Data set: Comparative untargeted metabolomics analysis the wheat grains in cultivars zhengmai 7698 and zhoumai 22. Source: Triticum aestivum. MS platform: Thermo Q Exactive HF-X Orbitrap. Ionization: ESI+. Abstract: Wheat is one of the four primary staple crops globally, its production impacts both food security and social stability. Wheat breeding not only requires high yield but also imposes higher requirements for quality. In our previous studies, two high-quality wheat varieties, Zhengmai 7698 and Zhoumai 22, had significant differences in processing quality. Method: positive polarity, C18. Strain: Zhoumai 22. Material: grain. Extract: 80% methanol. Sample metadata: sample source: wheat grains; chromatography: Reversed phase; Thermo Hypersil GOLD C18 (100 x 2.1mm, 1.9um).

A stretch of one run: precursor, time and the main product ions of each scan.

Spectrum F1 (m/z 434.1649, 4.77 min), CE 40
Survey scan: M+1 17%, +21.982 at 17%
idx,mz,relative abundance
1,61.029,2
2,69.034,4
3,85.029,21
4,97.029,6
5,109.029,3
6,110.060,44
7,127.039,6
8,134.060,5
9,145.050,8
10,152.071,4
11,176.071,4
12,191.071,5
13,236.093,3
14,254.102,6
15,272.113,15
16,300.964,8
17,375.125,2
18,434.163,100

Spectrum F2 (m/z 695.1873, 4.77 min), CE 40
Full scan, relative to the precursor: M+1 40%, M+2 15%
idx,mz,relative abundance
1,169.033,21
2,211.208,20
3,238.013,22
4,245.051,33
5,300.944,71
6,332.157,20
7,404.486,20
8,695.187,100

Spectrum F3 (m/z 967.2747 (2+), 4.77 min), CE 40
idx,mz,relative abundance
1,161.607,17
2,300.950,100
3,438.660,21
4,531.855,18
5,709.888,33

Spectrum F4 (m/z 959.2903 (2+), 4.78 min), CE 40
idx,mz,relative abundance
1,188.877,12
2,236.044,15
3,276.799,12
4,300.936,38
5,300.979,100
6,333.083,27
7,545.480,13
8,645.073,12
9,646.182,35
10,646.688,19
11,713.364,15
12,713.509,24
13,787.819,12
14,950.071,15
15,1063.311,11
16,1817.462,13

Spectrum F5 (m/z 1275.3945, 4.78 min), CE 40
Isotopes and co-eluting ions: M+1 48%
idx,mz,relative abundance
1,106.939,22
2,287.769,24
3,300.938,43
4,300.980,100
5,622.847,22
6,649.190,55
7,709.892,38

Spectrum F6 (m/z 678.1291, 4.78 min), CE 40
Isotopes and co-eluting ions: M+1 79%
idx,mz,relative abundance
1,115.144,9
2,213.756,100
3,213.782,53
4,232.996,11
5,270.716,8
6,275.004,9
7,300.957,44
8,319.102,9
9,347.093,28
10,354.023,28
11,363.091,11
12,365.104,19
13,366.794,10
14,509.151,18

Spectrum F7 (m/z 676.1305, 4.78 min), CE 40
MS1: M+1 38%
idx,mz,relative abundance
1,85.029,46
2,89.063,26
3,139.039,50
4,171.065,100
5,271.999,37
6,300.968,81
7,348.089,38
8,374.030,88

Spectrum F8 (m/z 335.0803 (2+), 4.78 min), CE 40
idx,mz,relative abundance
1,85.029,13
2,97.029,11
3,98.975,9
4,102.968,8
5,109.028,10
6,158.996,7
7,184.031,8
8,215.370,27
9,219.018,12
10,223.010,7
11,237.028,8
12,238.041,21
13,244.051,16
14,254.055,12
15,265.056,7
16,307.071,7
17,335.080,100
18,353.074,6

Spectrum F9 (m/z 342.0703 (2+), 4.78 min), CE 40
idx,mz,relative abundance
1,69.034,5
2,85.029,11
3,97.029,6
4,105.070,7
5,109.028,4
6,127.039,3
7,140.047,3
8,145.049,5
9,145.101,5
10,162.128,48
11,180.138,100
12,181.050,4
13,215.357,4
14,236.991,4
15,243.979,4
16,279.002,6

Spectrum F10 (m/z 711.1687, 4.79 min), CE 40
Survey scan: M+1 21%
idx,mz,relative abundance
1,98.976,22
2,158.974,22
3,198.969,12
4,201.008,27
5,210.969,11
6,216.119,100
7,216.980,14
8,219.017,42
9,234.990,51
10,237.029,12
11,261.029,20
12,277.001,40
13,279.040,34
14,300.958,29
15,387.039,11
16,525.113,14
17,549.080,11
18,665.160,38

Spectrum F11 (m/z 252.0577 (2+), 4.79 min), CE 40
idx,mz,relative abundance
1,81.034,7
2,84.960,7
3,85.029,9
4,97.029,11
5,98.976,17
6,109.028,7
7,110.975,7
8,127.039,9
9,136.062,32
10,158.997,11
11,173.029,9
12,182.034,26
13,191.039,10
14,215.498,18
15,236.044,14
16,236.548,11
17,237.051,15
18,252.057,100

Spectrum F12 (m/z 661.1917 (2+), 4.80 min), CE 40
idx,mz,relative abundance
1,139.039,12
2,182.034,10
3,191.039,11
4,212.045,9
5,219.018,18
6,242.056,24
7,251.050,12
8,261.028,11
9,263.060,13
10,267.064,16
11,279.037,15
12,300.947,23
13,333.084,48
14,333.586,13
15,348.089,100
16,348.592,20
17,661.188,44
18,710.113,10

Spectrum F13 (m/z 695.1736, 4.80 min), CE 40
idx,mz,relative abundance
1,98.976,8
2,219.018,10
3,261.026,5
4,279.038,10
5,300.939,7
6,300.981,17
7,525.113,10
8,695.180,100

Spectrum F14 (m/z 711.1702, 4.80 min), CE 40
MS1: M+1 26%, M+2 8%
idx,mz,relative abundance
1,98.976,37
2,144.959,25
3,158.975,30
4,158.997,31
5,201.005,23
6,216.980,37
7,219.018,46
8,224.955,19
9,234.991,88
10,261.029,52
11,277.002,100
12,279.039,36
13,300.950,38
14,337.022,38
15,387.035,34
16,525.114,39
17,549.091,27
18,665.162,66

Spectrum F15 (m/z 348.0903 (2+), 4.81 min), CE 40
idx,mz,relative abundance
1,85.029,5
2,97.029,6
3,98.976,10
4,139.039,11
5,158.997,10
6,170.997,5
7,171.065,9
8,182.034,8
9,201.007,5
10,219.018,12
11,237.027,5
12,242.055,16
13,251.049,7
14,261.029,6
15,263.060,7
16,267.063,13
17,279.039,6
18,348.089,100

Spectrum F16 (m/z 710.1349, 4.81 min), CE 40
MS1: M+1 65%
idx,mz,relative abundance
1,93.899,13
2,158.974,18
3,215.846,40
4,215.872,100
5,234.991,19
6,241.988,15
7,277.000,20
8,300.948,31
9,300.981,25
10,386.029,71

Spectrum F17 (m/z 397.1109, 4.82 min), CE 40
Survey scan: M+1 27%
idx,mz,relative abundance
1,70.066,4
2,107.055,3
3,127.039,3
4,132.958,4
5,136.075,3
6,186.970,3
7,234.990,8
8,277.000,5
9,300.965,7
10,304.996,5
11,335.111,25
12,380.021,3
13,397.110,100

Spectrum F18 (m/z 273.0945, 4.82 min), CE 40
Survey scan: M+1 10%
idx,mz,relative abundance
1,55.935,1
2,70.066,2
3,72.081,1
4,84.081,1
5,84.960,1
6,85.880,1
7,95.050,1
8,98.976,1
9,121.029,1
10,156.043,1
11,191.039,1
12,199.050,1
13,201.067,2
14,202.913,2
15,245.056,1
16,255.172,1
17,258.903,1
18,273.094,100

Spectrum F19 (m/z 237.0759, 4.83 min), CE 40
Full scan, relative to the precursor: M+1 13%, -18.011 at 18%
idx,mz,relative abundance
1,58.066,9
2,91.055,14
3,93.070,10
4,103.055,19
5,107.050,10
6,121.065,35
7,131.049,17
8,131.086,25
9,140.032,10
10,146.061,19
11,149.060,26
12,163.039,9
13,177.055,58
14,205.050,53
15,209.081,28
16,214.037,32
17,219.067,7
18,237.078,100

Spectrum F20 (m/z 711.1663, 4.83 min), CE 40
idx,mz,relative abundance
1,98.976,25
2,121.848,18
3,123.002,21
4,132.958,22
5,158.974,36
6,216.979,26
7,219.018,28
8,234.991,98
9,237.029,25
10,261.030,23
11,277.000,100
12,279.039,30
13,300.966,73
14,337.022,24
15,381.968,19
16,387.033,33
17,588.614,19
18,665.153,40

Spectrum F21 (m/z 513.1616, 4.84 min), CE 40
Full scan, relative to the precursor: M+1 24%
idx,mz,relative abundance
1,57.016,3
2,57.019,2
3,85.029,2
4,139.039,3
5,141.032,2
6,171.065,3
7,172.069,2
8,236.768,1
9,300.948,4
10,351.108,3
11,352.749,2
12,513.161,100

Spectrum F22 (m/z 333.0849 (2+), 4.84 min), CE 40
idx,mz,relative abundance
1,85.029,34
2,97.029,35
3,98.976,45
4,109.029,23
5,139.084,42
6,158.997,35
7,164.023,21
8,173.028,21
9,182.033,48
10,191.039,24
11,212.044,22
12,219.017,44
13,236.044,100
14,242.055,66
15,252.057,72
16,254.055,36
17,263.060,47
18,279.039,27

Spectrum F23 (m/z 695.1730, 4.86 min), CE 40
idx,mz,relative abundance
1,52.065,7
2,57.967,8
3,108.852,8
4,199.126,7
5,219.017,7
6,300.953,25
7,525.112,10
8,567.853,7
9,695.176,100

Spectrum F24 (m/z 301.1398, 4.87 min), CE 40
idx,mz,relative abundance
1,300.958,1
2,301.041,1
3,301.063,1
4,301.078,1
5,301.125,100

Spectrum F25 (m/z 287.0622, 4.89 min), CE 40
idx,mz,relative abundance
1,70.066,4
2,87.977,100
3,111.008,3
4,113.021,4
5,124.039,7
6,125.042,5
7,175.039,4
8,203.034,5
9,222.074,6
10,287.060,86

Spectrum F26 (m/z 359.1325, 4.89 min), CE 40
idx,mz,relative abundance
1,70.066,4
2,132.045,18
3,134.060,4
4,147.076,4
5,151.061,8
6,183.009,7
7,201.019,13
8,217.019,6
9,219.030,6
10,229.013,5
11,242.093,5
12,259.119,10
13,284.114,7
14,302.125,12
15,327.050,14
16,345.131,100
17,346.135,5
18,359.131,60

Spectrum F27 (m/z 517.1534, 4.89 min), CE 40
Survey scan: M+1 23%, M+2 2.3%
idx,mz,relative abundance
1,70.066,1
2,113.021,1
3,141.052,1
4,169.048,1
5,177.016,1
6,185.043,2
7,192.040,6
8,201.038,1
9,203.053,3
10,245.064,2
11,259.079,2
12,275.076,1
13,300.953,2
14,331.100,1
15,347.095,7
16,355.099,1
17,486.137,1
18,517.153,100

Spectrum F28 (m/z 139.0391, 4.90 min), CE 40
idx,mz,relative abundance
1,58.170,41
2,62.475,100
3,64.260,55
4,72.131,43
5,85.207,41
6,106.038,46

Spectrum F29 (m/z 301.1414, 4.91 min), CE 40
idx,mz,relative abundance
1,215.127,100

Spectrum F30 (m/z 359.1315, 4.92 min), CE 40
idx,mz,relative abundance
1,132.048,14
2,134.064,4
3,151.065,7
4,183.012,3
5,194.072,3
6,201.023,6
7,242.093,4
8,257.103,4
9,259.119,9
10,284.114,7
11,302.125,13
12,327.050,7
13,327.118,4
14,345.131,100
15,346.133,9
16,359.131,57

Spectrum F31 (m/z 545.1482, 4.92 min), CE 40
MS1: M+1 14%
idx,mz,relative abundance
1,110.071,3
2,214.090,14
3,214.116,19
4,239.003,3
5,259.076,3
6,300.944,5
7,300.984,4
8,347.095,37
9,537.693,3
10,545.146,100

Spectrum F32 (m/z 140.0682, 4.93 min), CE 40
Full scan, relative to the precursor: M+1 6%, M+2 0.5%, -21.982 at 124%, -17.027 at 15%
idx,mz,relative abundance
1,52.602,92
2,62.373,93
3,78.692,91
4,109.535,100
5,117.108,94

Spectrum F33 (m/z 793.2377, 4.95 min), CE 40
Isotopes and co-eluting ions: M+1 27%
idx,mz,relative abundance
1,108.855,15
2,123.903,13
3,130.108,12
4,300.890,14
5,300.959,55
6,344.732,14
7,379.996,13
8,709.734,14
9,793.237,100

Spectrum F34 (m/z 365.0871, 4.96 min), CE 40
idx,mz,relative abundance
1,185.042,43
2,203.053,100

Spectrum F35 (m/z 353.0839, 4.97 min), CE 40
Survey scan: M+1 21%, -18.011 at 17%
idx,mz,relative abundance
1,70.066,9
2,72.081,7
3,85.029,6
4,97.029,8
5,98.976,8
6,110.976,5
7,152.071,6
8,160.061,8
9,164.035,6
10,175.040,5
11,190.146,5
12,219.018,8
13,236.990,5
14,263.061,11
15,272.066,12
16,300.954,5
17,335.127,6
18,353.089,100

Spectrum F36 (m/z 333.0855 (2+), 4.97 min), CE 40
idx,mz,relative abundance
1,84.081,17
2,85.029,12
3,86.097,10
4,97.029,9
5,98.976,11
6,171.063,85
7,185.042,16
8,202.070,68
9,203.053,27
10,213.782,23
11,213.809,23
12,236.044,13
13,242.054,11
14,252.059,10
15,271.116,11
16,287.110,100
17,300.970,16
18,318.980,17

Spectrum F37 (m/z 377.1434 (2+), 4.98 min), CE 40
idx,mz,relative abundance
1,70.066,3
2,72.082,3
3,84.081,3
4,86.097,3
5,204.064,3
6,207.051,4
7,214.887,6
8,216.124,7
9,219.019,5
10,221.580,3
11,221.603,3
12,237.029,4
13,275.993,3
14,293.150,5
15,341.173,7
16,349.080,5
17,359.181,4
18,377.139,100

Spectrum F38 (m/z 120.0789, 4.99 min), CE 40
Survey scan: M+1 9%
idx,mz,relative abundance
1,51.495,7
2,51.558,8
3,62.403,13
4,68.724,8
5,75.397,8
6,91.459,7
7,93.070,10
8,103.055,31
9,120.081,100

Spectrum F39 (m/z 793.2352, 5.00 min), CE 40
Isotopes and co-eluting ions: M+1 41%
idx,mz,relative abundance
1,104.103,6
2,120.081,8
3,172.830,7
4,248.857,7
5,284.960,8
6,300.954,18
7,365.106,11
8,555.209,7
9,731.235,9
10,793.237,100

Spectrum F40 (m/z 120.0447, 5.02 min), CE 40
idx,mz,relative abundance
1,61.357,26
2,103.054,100

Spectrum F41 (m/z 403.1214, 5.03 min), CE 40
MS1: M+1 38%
idx,mz,relative abundance
1,70.066,5
2,72.081,4
3,85.029,3
4,106.029,4
5,112.037,8
6,124.039,6
7,153.052,5
8,171.063,4
9,213.817,26
10,224.090,9
11,242.100,62
12,259.078,5
13,268.083,5
14,287.110,100
15,300.964,7
16,333.116,25
17,341.121,12
18,343.100,8

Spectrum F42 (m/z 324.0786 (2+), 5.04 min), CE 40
idx,mz,relative abundance
1,55.055,12
2,83.049,8
3,85.029,11
4,97.028,8
5,98.976,15
6,109.029,9
7,110.975,7
8,127.039,11
9,128.071,9
10,158.997,12
11,163.038,12
12,214.429,37
13,219.018,10
14,252.057,25
15,293.078,100
16,293.580,30
17,300.977,7
18,324.075,62

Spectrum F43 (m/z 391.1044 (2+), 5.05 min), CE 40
idx,mz,relative abundance
1,70.066,13
2,74.006,17
3,84.045,58
4,98.976,34
5,130.050,100
6,149.023,13
7,158.997,28
8,177.007,11
9,177.033,14
10,201.022,11
11,214.036,55
12,215.089,15
13,230.139,10
14,241.993,15
15,242.070,12
16,326.584,18
17,359.036,11
18,506.087,12

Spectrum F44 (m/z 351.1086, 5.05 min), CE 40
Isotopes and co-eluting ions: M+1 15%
idx,mz,relative abundance
1,70.066,3
2,72.081,2
3,81.034,2
4,84.045,2
5,84.081,3
6,85.029,3
7,98.976,4
8,104.992,3
9,110.060,2
10,129.102,2
11,147.044,3
12,207.064,2
13,218.745,2
14,218.771,4
15,218.869,3
16,300.964,2
17,322.915,3
18,351.108,100

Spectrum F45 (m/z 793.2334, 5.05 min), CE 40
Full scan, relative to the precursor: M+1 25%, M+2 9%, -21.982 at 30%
idx,mz,relative abundance
1,84.081,10
2,216.980,61
3,217.007,24
4,300.951,13
5,300.982,15
6,793.229,100

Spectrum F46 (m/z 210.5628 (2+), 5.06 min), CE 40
idx,mz,relative abundance
1,90.055,43
2,121.029,27
3,121.065,16
4,124.037,12
5,137.060,14
6,149.060,33
7,152.031,11
8,161.046,23
9,164.106,12
10,165.019,20
11,167.070,100
12,181.086,43
13,210.563,83
14,215.980,28
15,219.018,18
16,237.028,12
17,303.075,11
18,321.085,17

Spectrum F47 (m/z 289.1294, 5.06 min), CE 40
idx,mz,relative abundance
1,127.039,9
2,127.098,14
3,128.002,28
4,135.044,5
5,146.012,33
6,155.997,7
7,163.039,16
8,164.023,15
9,174.007,7
10,200.060,5
11,210.044,5
12,213.827,9
13,218.070,19
14,228.054,9
15,258.065,30
16,271.119,7
17,276.075,100
18,289.127,42

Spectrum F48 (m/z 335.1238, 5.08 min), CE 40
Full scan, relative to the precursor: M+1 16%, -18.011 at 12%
idx,mz,relative abundance
1,70.066,32
2,116.071,16
3,136.076,17
4,226.086,12
5,234.990,17
6,240.090,15
7,243.114,10
8,244.097,12
9,257.093,12
10,271.108,14
11,272.090,21
12,286.096,11
13,289.118,61
14,299.102,15
15,300.085,20
16,317.113,73
17,318.101,10
18,335.122,100

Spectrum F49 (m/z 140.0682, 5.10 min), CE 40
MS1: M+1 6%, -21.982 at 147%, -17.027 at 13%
idx,mz,relative abundance
1,62.376,100
2,69.871,66
3,80.928,65

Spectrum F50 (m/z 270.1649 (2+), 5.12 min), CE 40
idx,mz,relative abundance
1,84.081,13
2,91.055,8
3,112.112,32
4,119.049,19
5,129.139,25
6,147.044,99
7,148.048,8
8,150.068,9
9,155.118,15
10,163.075,14
11,183.149,16
12,191.070,100
13,192.074,11
14,204.102,9
15,211.144,35
16,214.706,13
17,349.261,33
18,393.286,9

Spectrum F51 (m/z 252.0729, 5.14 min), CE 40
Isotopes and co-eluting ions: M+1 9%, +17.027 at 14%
idx,mz,relative abundance
1,62.982,5
2,121.051,4
3,135.066,2
4,136.062,32
5,147.043,2
6,148.047,3
7,148.061,9
8,160.062,4
9,162.077,64
10,188.057,18
11,192.003,11
12,192.051,28
13,206.067,10
14,217.177,4
15,234.062,10
16,252.072,100

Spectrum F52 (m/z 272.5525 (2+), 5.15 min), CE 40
idx,mz,relative abundance
1,69.045,3
2,110.072,14
3,119.049,11
4,126.090,7
5,127.098,55
6,147.044,100
7,164.034,4
8,182.034,6
9,191.039,5
10,213.102,32
11,255.124,48

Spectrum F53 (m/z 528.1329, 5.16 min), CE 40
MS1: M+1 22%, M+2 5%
idx,mz,relative abundance
1,95.010,2
2,113.021,2
3,157.046,1
4,169.047,3
5,185.042,4
6,186.017,2
7,201.037,3
8,203.053,3
9,204.062,1
10,216.008,2
11,216.032,3
12,259.079,4
13,331.099,3
14,347.095,24
15,365.105,9
16,366.107,2
17,393.100,2
18,528.129,100

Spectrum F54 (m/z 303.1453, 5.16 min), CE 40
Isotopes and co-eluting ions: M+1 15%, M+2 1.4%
idx,mz,relative abundance
1,69.045,2
2,110.072,8
3,117.034,12
4,126.090,4
5,127.098,47
6,145.028,50
7,149.060,6
8,153.077,2
9,161.082,4
10,177.055,76
11,178.058,4
12,227.082,8
13,243.113,12
14,285.135,20
15,303.141,100

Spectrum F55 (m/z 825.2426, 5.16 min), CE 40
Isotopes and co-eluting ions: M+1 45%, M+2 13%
idx,mz,relative abundance
1,155.021,3
2,170.082,3
3,177.055,8
4,203.054,4
5,300.968,10
6,317.099,4
7,456.746,4
8,523.147,4
9,541.152,10
10,609.688,3
11,825.242,100

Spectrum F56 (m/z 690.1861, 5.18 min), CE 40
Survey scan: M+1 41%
idx,mz,relative abundance
1,178.133,14
2,185.042,6
3,203.052,11
4,220.975,20
5,221.001,12
6,300.954,7
7,331.098,6
8,347.093,17
9,365.106,22
10,411.305,6
11,509.148,22
12,527.154,9
13,572.016,6
14,617.668,5
15,690.189,100

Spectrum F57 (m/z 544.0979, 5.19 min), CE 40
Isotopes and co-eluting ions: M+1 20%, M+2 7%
idx,mz,relative abundance
1,56.966,17
2,70.066,12
3,84.960,11
4,98.976,41
5,110.976,22
6,158.997,12
7,170.997,11
8,201.007,24
9,219.018,62
10,222.008,14
11,237.029,37
12,240.018,12
13,261.028,14
14,264.017,13
15,279.038,14
16,424.054,100
17,442.066,47
18,484.076,45

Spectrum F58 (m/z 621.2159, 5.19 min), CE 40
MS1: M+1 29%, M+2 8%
idx,mz,relative abundance
1,69.021,4
2,69.025,4
3,70.066,4
4,101.104,2
5,177.054,2
6,205.047,2
7,217.164,8
8,217.191,7
9,237.746,2
10,300.942,3
11,300.977,4
12,362.049,2
13,621.213,100

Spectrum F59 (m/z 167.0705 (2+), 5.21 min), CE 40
idx,mz,relative abundance
1,58.943,6
2,79.055,6
3,84.960,100
4,91.941,9
5,102.971,9
6,104.948,39
7,106.964,35
8,107.050,8
9,107.086,5
10,120.081,10
11,120.943,7
12,121.028,7
13,121.085,57
14,123.044,10
15,138.954,6
16,149.060,6
17,152.969,7
18,167.070,87

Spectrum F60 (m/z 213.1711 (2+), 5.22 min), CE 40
idx,mz,relative abundance
1,55.055,2
2,70.066,4
3,72.081,8
4,83.050,47
5,97.076,2
6,112.076,1
7,114.103,45
8,115.087,9
9,121.029,4
10,131.129,2
11,153.139,12
12,154.062,4
13,154.123,27
14,167.071,2
15,171.149,3
16,181.050,6
17,196.145,27
18,213.171,100

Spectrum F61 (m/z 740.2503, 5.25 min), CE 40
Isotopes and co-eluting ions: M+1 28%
idx,mz,relative abundance
1,75.032,6
2,78.871,6
3,118.065,13
4,144.080,8
5,146.060,65
6,164.882,6
7,166.051,9
8,188.071,100
9,194.046,16
10,205.097,63
11,212.056,14
12,300.949,19
13,459.109,8
14,585.242,7
15,630.090,7

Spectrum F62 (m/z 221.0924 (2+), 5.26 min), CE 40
idx,mz,relative abundance
1,58.066,75
2,74.061,4
3,130.065,31
4,132.045,18
5,148.076,8
6,157.076,15
7,158.060,51
8,160.076,4
9,175.087,100
10,176.071,14
11,204.066,5
12,204.139,7
13,213.604,7
14,213.631,4
15,221.092,30
16,300.972,3

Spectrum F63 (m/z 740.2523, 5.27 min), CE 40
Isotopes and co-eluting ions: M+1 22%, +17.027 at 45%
idx,mz,relative abundance
1,131.169,11
2,146.060,51
3,171.895,11
4,188.071,100
5,194.046,21
6,205.098,45
7,212.057,15
8,300.949,45
9,300.991,16
10,448.297,12
11,471.155,11
12,711.500,19
13,711.615,12

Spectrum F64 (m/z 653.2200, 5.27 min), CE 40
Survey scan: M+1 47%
idx,mz,relative abundance
1,144.081,18
2,146.060,28
3,188.071,54
4,205.097,35
5,215.040,100
6,300.952,19
7,310.107,9
8,381.688,7
9,536.036,9
10,653.222,9

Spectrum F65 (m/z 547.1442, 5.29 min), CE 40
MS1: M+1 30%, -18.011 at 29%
idx,mz,relative abundance
1,121.029,41
2,295.060,100
3,307.060,53
4,321.076,79
5,325.071,62
6,333.076,37
7,349.070,85
8,361.070,45
9,379.081,90
10,391.081,53
11,409.092,62
12,427.103,99
13,469.113,46
14,481.113,53
15,499.124,50
16,511.124,96
17,529.134,70
18,547.141,62

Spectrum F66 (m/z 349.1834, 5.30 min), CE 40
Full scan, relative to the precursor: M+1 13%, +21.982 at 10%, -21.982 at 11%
idx,mz,relative abundance
1,70.066,1
2,107.049,1
3,121.028,1
4,147.044,1
5,175.039,1
6,185.043,1
7,185.079,1
8,187.040,1
9,188.071,1
10,203.034,2
11,214.119,2
12,214.145,1
13,303.131,1
14,321.077,2
15,349.182,100

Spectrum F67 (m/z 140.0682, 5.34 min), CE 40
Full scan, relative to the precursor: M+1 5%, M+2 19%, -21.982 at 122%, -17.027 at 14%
idx,mz,relative abundance
1,52.906,44
2,58.802,53
3,62.398,100
4,70.321,47
5,90.734,46

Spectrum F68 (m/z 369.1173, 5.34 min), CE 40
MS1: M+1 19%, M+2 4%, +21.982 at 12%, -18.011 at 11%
idx,mz,relative abundance
1,69.034,5
2,81.034,11
3,85.029,4
4,91.055,14
5,104.993,5
6,109.029,4
7,119.049,24
8,147.044,24
9,175.039,49
10,207.065,100
11,208.069,4
12,351.108,22
13,369.112,51

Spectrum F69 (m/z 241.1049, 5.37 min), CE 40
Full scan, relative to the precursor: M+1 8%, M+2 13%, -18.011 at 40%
idx,mz,relative abundance
1,56.966,1
2,58.066,1
3,72.081,1
4,79.055,1
5,84.081,1
6,93.070,1
7,151.039,1
8,167.071,1
9,168.081,1
10,181.049,2
11,181.086,1
12,195.029,1
13,196.098,1
14,197.046,1
15,213.008,1
16,223.060,1
17,223.095,2
18,241.105,100

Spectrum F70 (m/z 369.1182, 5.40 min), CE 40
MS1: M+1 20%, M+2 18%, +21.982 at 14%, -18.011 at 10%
idx,mz,relative abundance
1,69.034,5
2,81.034,11
3,85.029,5
4,91.055,16
5,104.993,17
6,109.029,5
7,119.049,25
8,147.044,25
9,175.039,49
10,177.055,5
11,207.065,100
12,208.069,6
13,215.787,4
14,351.108,25

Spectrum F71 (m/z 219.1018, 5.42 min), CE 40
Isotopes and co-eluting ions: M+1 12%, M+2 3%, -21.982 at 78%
idx,mz,relative abundance
1,129.067,19
2,131.083,20
3,141.068,17
4,144.057,7
5,157.065,12
6,158.073,11
7,159.080,23
8,160.075,16
9,169.064,8
10,174.068,40
11,175.076,16
12,186.068,11
13,187.076,11
14,189.091,56
15,191.106,8
16,201.091,25
17,202.086,14
18,219.099,100

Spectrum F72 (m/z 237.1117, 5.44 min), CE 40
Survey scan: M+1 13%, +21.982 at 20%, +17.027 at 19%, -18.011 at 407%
idx,mz,relative abundance
1,79.055,15
2,91.055,12
3,105.070,12
4,107.049,13
5,121.065,11
6,131.086,19
7,135.044,11
8,135.081,10
9,153.055,11
10,159.080,19
11,161.060,12
12,177.091,12
13,179.071,11
14,187.075,12
15,191.071,10
16,191.106,16
17,219.101,38
18,237.111,100

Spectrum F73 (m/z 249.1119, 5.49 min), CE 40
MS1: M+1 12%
idx,mz,relative abundance
1,128.062,4
2,129.070,9
3,131.086,8
4,141.070,4
5,144.057,4
6,145.065,3
7,157.065,5
8,159.080,15
9,161.096,4
10,170.073,4
11,171.080,4
12,173.060,3
13,187.075,10
14,189.091,5
15,203.070,3
16,204.078,7
17,231.101,4
18,249.111,100

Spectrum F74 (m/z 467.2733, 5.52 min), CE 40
idx,mz,relative abundance
1,51.904,10
2,51.907,7
3,214.010,4
4,214.049,5
5,219.099,5
6,335.183,4
7,381.151,32
8,405.152,5
9,423.162,100
10,424.166,9
11,435.283,4
12,449.261,4
